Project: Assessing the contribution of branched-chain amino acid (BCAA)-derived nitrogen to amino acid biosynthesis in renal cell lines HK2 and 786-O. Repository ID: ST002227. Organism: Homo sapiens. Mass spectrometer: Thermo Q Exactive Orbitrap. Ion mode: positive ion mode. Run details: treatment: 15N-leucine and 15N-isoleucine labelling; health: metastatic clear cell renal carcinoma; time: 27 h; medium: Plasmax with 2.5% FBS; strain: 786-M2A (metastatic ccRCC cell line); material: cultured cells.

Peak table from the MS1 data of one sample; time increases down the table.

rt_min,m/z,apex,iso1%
7.05,603.064,7.1e5,-
7.05,79.229,4.3e5,-
7.05,79.007,3.9e5,-
7.05,79.451,3.6e5,-
7.05,289.040,3.4e5,-
7.05,611.052,3.2e5,-
7.05,79.005,2.6e5,-
7.05,601.067,2.4e5,-
7.08,660.061,1.0e6,-
7.08,450.046,1.0e6,-
7.08,658.064,8.8e5,-
7.08,179.040,8.2e5,-
7.08,550.061,7.0e5,-
7.08,662.058,6.8e5,-
7.08,389.055,6.2e5,-
7.08,716.022,6.2e5,-
7.08,656.067,5.9e5,-
7.08,505.046,4.9e5,-
7.08,79.227,3.2e5,-
7.08,180.159,2.9e5,-
7.08,79.449,2.6e5,-
7.08,341.043,2.1e5,-
7.08,418.552,2.0e5,-
7.08,473.552,1.9e5,-
7.10,442.058,1.0e6,-
7.10,287.043,8.5e5,-
7.10,447.050,3.3e5,-
7.10,472.554,2.4e5,-
7.10,419.550,2.4e5,-
7.10,449.047,2.0e5,-
7.10,157.170,1.8e5,-
7.10,549.062,9.8e4,-
7.12,714.026,2.6e5,-
7.12,339.047,2.6e5,-
7.12,604.062,2.4e5,-
7.12,502.014,1.7e5,-
7.14,343.004,2.9e5,-
7.14,558.048,2.5e5,-
7.14,417.554,2.2e5,-
7.14,506.008,1.4e5,-
